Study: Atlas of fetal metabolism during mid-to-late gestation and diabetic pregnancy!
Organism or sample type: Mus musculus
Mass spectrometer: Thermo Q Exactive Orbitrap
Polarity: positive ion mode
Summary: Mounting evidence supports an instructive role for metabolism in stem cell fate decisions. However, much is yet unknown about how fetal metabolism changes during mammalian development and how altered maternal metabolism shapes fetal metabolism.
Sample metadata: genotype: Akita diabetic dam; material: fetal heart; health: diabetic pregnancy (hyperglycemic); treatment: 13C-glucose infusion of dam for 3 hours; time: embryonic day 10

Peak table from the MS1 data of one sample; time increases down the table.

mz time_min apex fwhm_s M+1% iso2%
118.087 0.75 4.2e5 48 - -
118.087 1.26 4.3e5 19 - -
654.332 1.42 9.5e7 17 38 7
637.304 1.42 6.4e6 17 35 7
389.254 1.42 6.4e6 17 66 -
72.703 1.42 5.6e6 17 - -
294.861 1.42 4.3e6 17 53 -
362.987 1.42 2.9e6 14 39 -
292.192 1.42 2.8e6 14 24 -
334.479 1.42 2.5e6 14 32 -
263.685 1.42 2.4e6 12 - -
363.238 1.42 2.3e6 14 - -
292.443 1.42 2.2e6 12 - -
72.815 1.42 2.1e6 11 - -
334.730 1.42 2.0e6 14 - -
672.343 1.42 1.7e6 17 37 -
384.582 1.42 1.5e6 12 63 -
290.189 1.42 1.4e6 14 44 -
263.935 1.42 1.4e6 20 - -
405.525 1.42 1.1e6 20 - -
324.421 1.42 1.0e6 12 - -
359.483 1.42 9.7e5 12 - -
491.796 1.42 9.6e5 20 47 -
433.783 1.42 8.7e5 14 - -
422.593 1.42 7.5e5 14 - -
328.200 1.42 7.4e5 12 - -
498.804 1.42 6.4e5 20 - -
391.495 1.42 5.9e5 31 - -
850.252 1.42 5.4e5 12 - -
391.745 1.42 5.4e5 12 - -
347.227 1.42 5.3e5 14 - -
288.689 1.42 5.1e5 12 - -
412.306 1.42 4.7e5 12 - -
332.872 1.42 4.1e5 12 - -
356.575 1.42 3.6e5 12 - -
638.337 1.46 2.0e7 17 38 7
256.851 1.46 6.2e6 17 40 -
441.788 1.46 6.2e6 19 58 -
351.243 1.46 5.5e6 20 63 -
526.361 1.46 3.3e6 17 63 -
621.310 1.46 2.7e6 20 34 -
434.780 1.46 2.5e6 19 41 -
445.636 1.46 2.2e6 14 96 -
628.196 1.46 2.1e6 17 51 37
540.427 1.46 1.8e6 20 37 -
483.647 1.46 1.8e6 22 81 -
702.214 1.46 1.7e6 14 64 42
554.177 1.46 1.5e6 19 54 31
350.207 1.46 1.5e6 17 39 -
801.553 1.46 1.3e6 17 61 -
527.337 1.46 1.3e6 17 35 -
544.364 1.46 1.2e6 19 - -
680.480 1.46 1.2e6 14 51 -
70.926 1.46 1.1e6 17 - -
502.286 1.46 1.1e6 16 - -
419.316 1.46 1.0e6 17 - -
427.265 1.46 1.0e6 17 68 -
776.233 1.46 9.6e5 17 74 67
832.585 1.46 9.1e5 19 - -
528.313 1.46 8.0e5 22 - -
667.951 1.46 7.9e5 19 123 -
336.568 1.46 7.9e5 22 84 -
724.967 1.46 7.6e5 19 97 -
405.274 1.46 7.4e5 22 82 -
568.458 1.46 7.2e5 17 - -
851.253 1.46 6.6e5 8 - -
434.033 1.46 6.6e5 14 - -
612.164 1.46 6.6e5 11 - -
686.183 1.46 6.3e5 14 - -
357.215 1.46 6.1e5 14 - -
578.040 1.46 5.7e5 17 84 -
654.275 1.46 5.5e5 14 - -
502.016 1.46 5.5e5 14 - -
392.770 1.46 5.5e5 16 - -
322.194 1.46 5.5e5 38 - -
576.370 1.46 5.4e5 17 77 -
394.586 1.46 5.0e5 12 - -
320.700 1.46 5.0e5 12 - -
374.579 1.46 5.0e5 25 82 -
376.343 1.46 5.0e5 17 - -
506.255 1.46 4.9e5 14 - -
525.354 1.46 4.8e5 11 - -
463.783 1.46 4.8e5 25 52 -
540.030 1.46 4.7e5 14 111 -
632.395 1.46 4.6e5 11 - -
584.474 1.46 4.4e5 11 - -
686.358 1.46 4.3e5 11 - -
379.238 1.46 3.8e5 17 - -
425.775 1.46 3.4e5 17 - -
502.317 1.51 1.4e8 19 31 11
485.290 1.51 2.0e7 19 33 7
384.772 1.51 1.1e7 22 43 -
918.577 1.51 7.3e6 17 56 17
300.199 1.51 7.0e6 22 34 -
452.322 1.51 5.2e6 19 25 -
782.570 1.51 4.4e6 22 52 -
916.562 1.51 3.9e6 19 55 -
758.570 1.51 3.4e6 19 48 -
902.582 1.51 3.3e6 17 49 31
583.377 1.51 2.6e6 17 63 -
806.570 1.51 2.6e6 19 50 -
338.342 1.51 2.3e6 19 18 -
784.585 1.51 2.3e6 22 48 -
808.585 1.51 2.1e6 19 46 -
756.554 1.51 1.5e6 22 51 -
900.567 1.51 1.4e6 16 72 -
383.764 1.51 1.3e6 22 38 -
619.614 1.51 1.3e6 19 45 -
391.284 1.51 1.3e6 19 37 -
379.248 1.51 1.3e6 22 - -
766.562 1.51 1.3e6 16 59 38
467.279 1.51 1.2e6 19 - -
810.599 1.51 1.1e6 22 40 -
780.554 1.51 1.0e6 22 60 -
730.538 1.51 9.8e5 19 40 -
350.571 1.51 8.1e5 11 - -
149.096 1.51 6.8e5 28 - -
430.244 1.51 6.2e5 19 - -
972.983 1.51 5.9e5 11 - -
986.599 1.51 5.7e5 11 - -
834.600 1.51 5.7e5 14 - -
522.250 1.51 5.6e5 14 - -
189.112 1.51 5.6e5 27 - -
364.342 1.51 5.5e5 19 - -
336.326 1.51 5.4e5 30 - -
600.469 1.51 5.2e5 22 - -
412.767 1.51 5.0e5 14 - -
540.447 1.51 4.3e5 16 - -
563.551 1.55 6.7e7 22 38 8
299.306 1.55 1.1e7 30 21 -
466.176 1.55 7.7e6 22 19 -
390.321 1.55 3.9e6 25 22 27
399.251 1.55 3.8e6 19 21 -
293.191 1.55 2.5e6 30 34 -
299.258 1.55 2.3e6 22 - -
599.391 1.55 1.9e6 19 31 -
450.379 1.55 1.6e6 19 - -
280.391 1.55 1.5e6 27 - -
282.295 1.55 1.4e6 24 - -
760.583 1.55 1.4e6 16 32 -
732.553 1.55 1.4e6 22 54 -
337.201 1.55 1.3e6 25 - -
375.311 1.55 1.3e6 24 28 -
265.253 1.55 1.3e6 27 - -
284.295 1.55 1.2e6 25 - -
288.254 1.55 1.2e6 19 - -
585.375 1.55 1.1e6 19 37 -
292.285 1.55 1.1e6 22 - -
282.407 1.55 1.0e6 27 - -
336.311 1.55 1.0e6 22 - -
380.337 1.55 1.0e6 25 - -
830.569 1.55 9.0e5 17 53 -
282.292 1.55 8.9e5 19 - -
355.284 1.55 8.9e5 25 - -
282.156 1.55 8.6e5 27 - -
464.196 1.55 8.5e5 22 - -
419.775 1.55 8.5e5 22 62 -
310.310 1.55 8.2e5 25 - -
440.322 1.55 7.2e5 16 - -
133.101 1.55 7.1e5 27 - -
348.311 1.55 6.8e5 59 - -
558.422 1.55 6.8e5 19 - -
430.961 1.55 6.7e5 14 - -
451.165 1.55 6.0e5 16 - -
286.274 1.55 5.9e5 22 - -
617.598 1.55 5.7e5 19 - -
474.234 1.55 5.7e5 30 - -
502.431 1.55 5.5e5 17 - -
308.295 1.55 5.4e5 27 - -
282.300 1.55 5.3e5 22 - -
512.416 1.55 5.3e5 22 - -
484.317 1.55 5.2e5 20 - -
408.369 1.55 5.2e5 16 - -
754.538 1.55 5.2e5 11 - -
488.359 1.55 4.9e5 19 - -
320.316 1.55 4.7e5 27 - -
484.385 1.55 4.4e5 22 - -
386.209 1.55 4.1e5 19 - -
514.395 1.55 3.9e5 13 - -
149.023 1.55 3.8e5 44 - -
282.279 1.60 2.2e8 30 20 2
561.536 1.60 5.6e7 22 41 -
297.290 1.60 3.2e7 27 20 2
298.274 1.60 2.1e7 24 20 2
559.520 1.60 1.5e7 22 40 -
263.237 1.60 1.0e7 27 19 -
256.264 1.60 5.4e6 30 21 -
404.218 1.60 4.9e6 27 25 102
316.285 1.60 2.6e6 27 23 -
485.359 1.60 2.6e6 22 33 -
280.311 1.60 2.3e6 14 - -
416.228 1.60 2.2e6 19 24 -
535.520 1.60 2.1e6 24 35 -
362.759 1.60 2.1e6 19 49 -
280.280 1.60 2.0e6 19 - -
280.140 1.60 1.8e6 27 - -
271.227 1.60 1.7e6 22 - -
373.295 1.60 1.4e6 25 - -
313.144 1.60 1.3e6 30 24 -
500.380 1.60 1.2e6 19 - -
764.547 1.60 1.1e6 16 50 -
392.337 1.60 1.1e6 24 - -
422.348 1.60 1.1e6 25 - -
280.284 1.60 9.4e5 22 - -
332.149 1.60 8.5e5 19 - -
362.290 1.60 8.4e5 19 - -
280.329 1.60 8.2e5 14 - -
888.490 1.60 7.8e5 16 - -
279.159 1.60 7.5e5 30 - -
330.264 1.60 7.4e5 27 - -
334.251 1.60 7.2e5 24 - -
426.343 1.60 7.0e5 16 - -
504.348 1.60 6.6e5 11 81 -
496.421 1.60 5.9e5 22 - -
279.232 1.60 5.2e5 19 - -
142.123 1.60 5.1e5 45 - -
730.421 1.60 5.1e5 11 - -
170.154 1.60 5.0e5 27 - -
498.364 1.60 5.0e5 16 - -
468.390 1.60 4.9e5 27 - -
542.428 1.60 4.6e5 22 - -
424.363 1.60 4.6e5 19 - -
403.995 1.60 4.4e5 14 - -
196.170 1.60 4.4e5 22 - -
471.307 1.60 4.3e5 22 - -
438.380 1.60 4.2e5 14 - -
308.279 1.60 4.2e5 14 - -
70.569 1.60 4.1e5 30 - -
310.259 1.60 4.0e5 16 - -
914.546 1.60 3.9e5 16 - -
400.306 1.60 3.6e5 11 - -
556.442 1.60 3.6e5 11 - -
302.233 1.60 3.5e5 22 - -
224.201 1.60 3.3e5 16 - -
280.264 1.64 3.5e8 27 20 -
404.207 1.64 1.3e8 22 24 4
278.248 1.64 5.4e7 24 18 4
387.180 1.64 3.5e7 22 24 4
316.321 1.64 2.8e7 24 21 2
296.258 1.64 2.6e7 24 18 2
243.183 1.64 1.1e7 30 33 -
403.175 1.64 8.1e6 22 29 5
294.243 1.64 6.9e6 22 18 -
537.536 1.64 5.0e6 24 32 -
267.123 1.64 2.5e6 22 - -
314.269 1.64 2.3e6 22 24 -
282.228 1.64 2.1e6 22 - -
442.338 1.64 2.0e6 19 24 20
270.243 1.64 1.7e6 22 - -
245.227 1.64 1.7e6 27 22 -
357.238 1.64 1.2e6 24 - -
261.222 1.64 1.1e6 24 - -
557.505 1.64 1.1e6 19 42 -
357.300 1.64 1.1e6 22 - -
382.280 1.64 1.1e6 19 - -
300.290 1.64 1.0e6 24 - -
666.436 1.64 9.3e5 14 - -
121.064 1.64 9.2e5 22 - -
595.541 1.64 8.8e5 16 - -
156.138 1.64 8.8e5 33 - -
105.071 1.64 8.4e5 19 - -
790.380 1.64 8.3e5 14 - -
579.546 1.64 8.3e5 22 - -
385.165 1.64 8.2e5 19 - -
340.269 1.64 7.7e5 14 - -
468.192 1.64 7.6e5 19 - -
368.301 1.64 7.5e5 22 - -
70.065 1.64 7.4e5 24 - -
198.185 1.64 7.0e5 24 - -
269.211 1.64 6.9e5 16 - -
282.403 1.64 6.9e5 44 - -
286.238 1.64 6.5e5 22 - -
509.504 1.64 6.3e5 19 - -
684.447 1.64 6.2e5 14 - -
105.070 1.64 5.8e5 22 - -
285.206 1.64 5.6e5 19 - -
398.311 1.64 5.5e5 16 - -
682.431 1.64 5.4e5 14 - -
288.340 1.64 5.3e5 27 - -
347.290 1.64 5.3e5 27 - -
322.295 1.64 4.9e5 19 - -
313.237 1.64 4.8e5 22 - -
456.353 1.64 4.7e5 22 - -
575.515 1.64 4.7e5 14 - -
934.571 1.64 4.6e5 16 - -
315.123 1.64 4.6e5 14 - -
295.227 1.64 4.6e5 19 - -
331.284 1.64 4.4e5 54 - -
253.216 1.64 4.0e5 14 - -
315.301 1.64 3.9e5 14 - -
366.249 1.64 3.6e5 11 - -
297.234 1.64 2.9e5 11 - -
219.187 1.69 2.4e7 19 13 -
419.170 1.69 1.8e7 19 24 5
420.202 1.69 1.2e7 19 25 4
436.197 1.69 9.8e6 22 23 4
283.118 1.69 8.2e6 22 17 -
316.212 1.69 5.0e6 19 16 -
326.254 1.69 3.5e6 16 12 20
384.296 1.69 3.0e6 19 22 -
309.227 1.69 2.6e6 16 - -
310.238 1.69 2.4e6 22 24 -
295.275 1.69 2.1e6 22 19 -
272.186 1.69 1.9e6 14 - -
296.186 1.69 1.8e6 19 - -
324.238 1.69 1.7e6 16 - -
119.049 1.69 1.5e6 22 - -
249.170 1.69 1.3e6 19 - -
434.181 1.69 1.1e6 27 - -
276.232 1.69 1.1e6 24 - -
228.196 1.69 1.1e6 22 - -
325.249 1.69 1.1e6 22 - -
255.159 1.69 1.0e6 16 - -
330.336 1.69 9.8e5 24 - -
292.227 1.69 9.5e5 19 - -
418.186 1.69 9.5e5 22 - -
228.232 1.69 9.1e5 27 - -
577.531 1.69 8.7e5 16 44 -
481.473 1.69 8.6e5 19 - -
288.236 1.69 8.0e5 22 - -
153.091 1.69 6.3e5 33 - -
184.170 1.69 6.1e5 30 - -
308.222 1.69 6.0e5 22 - -
275.258 1.69 5.9e5 19 - -
399.144 1.69 5.5e5 16 - -
213.149 1.69 5.2e5 22 - -
281.102 1.69 4.8e5 33 - -
83.085 1.69 4.6e5 24 - -
281.247 1.69 4.5e5 19 - -
210.185 1.69 4.3e5 24 - -
359.254 1.69 4.1e5 16 - -
111.081 1.69 3.4e5 28 - -
344.243 1.69 3.2e5 16 - -
354.228 1.69 3.2e5 16 - -
288.290 1.73 1.0e8 24 18 2
251.186 1.73 7.8e6 16 13 -
401.160 1.73 5.7e6 19 23 -
180.160 1.73 2.5e6 14 - -
312.253 1.73 2.2e6 24 24 -
200.201 1.73 1.6e6 36 - -
242.175 1.73 1.6e6 33 29 -
280.319 1.73 1.4e6 22 20 -
266.196 1.73 1.3e6 25 - -
520.340 1.73 1.2e6 22 - -
268.212 1.73 1.2e6 14 - -
279.094 1.73 1.0e6 16 - -
544.340 1.73 9.3e5 19 - -
207.159 1.73 8.0e5 19 - -
171.102 1.73 8.0e5 33 - -
282.335 1.73 7.9e5 22 - -
400.342 1.73 7.4e5 22 - -
274.084 1.73 6.7e5 19 - -
332.316 1.73 5.8e5 25 - -
417.154 1.73 5.8e5 25 - -
404.302 1.73 5.4e5 11 - -
238.121 1.73 5.2e5 14 - -
231.159 1.73 4.9e5 22 - -
302.269 1.73 4.7e5 22 - -
300.181 1.73 4.7e5 25 - -
191.164 1.73 4.4e5 14 - -
280.289 1.73 4.4e5 22 - -
479.457 1.73 3.5e5 19 - -
195.138 1.73 3.5e5 25 - -
375.249 1.73 3.4e5 16 - -
225.149 1.73 3.2e5 16 - -
163.133 1.78 7.2e6 16 8 -
258.279 1.78 2.8e6 19 - -
496.340 1.78 2.5e6 22 25 -
329.316 1.78 1.8e6 19 26 -
202.144 1.78 1.6e6 25 - -
203.139 1.78 8.5e5 16 - -
522.356 1.78 7.9e5 22 - -
271.178 1.78 6.8e5 25 - -
246.170 1.78 6.6e5 16 - -
304.284 1.78 6.2e5 14 - -
198.149 1.78 5.8e5 22 - -
320.256 1.78 5.6e5 40 - -
181.122 1.78 5.3e5 22 - -
476.306 1.78 5.3e5 11 - -
199.133 1.78 5.2e5 25 - -
169.122 1.78 4.9e5 14 - -
262.165 1.78 4.9e5 28 - -
200.165 1.78 4.5e5 19 - -
239.164 1.78 4.5e5 14 - -
169.086 1.78 4.2e5 28 - -
326.233 1.78 4.0e5 19 - -
430.203 1.78 3.9e5 27 - -
183.138 1.78 3.9e5 22 - -
324.202 1.78 3.8e5 14 - -
139.112 1.78 3.4e5 22 - -
372.311 1.78 3.1e5 14 - -
230.248 1.83 5.8e6 16 13 -
171.149 1.83 2.7e6 19 - -
360.202 1.83 2.1e6 11 - -
388.254 1.83 1.1e6 14 - -
109.102 1.83 1.1e6 30 - -
191.128 1.83 1.0e6 14 - -
371.327 1.83 8.2e5 16 - -
186.149 1.83 8.2e5 16 - -
432.280 1.83 7.7e5 14 - -
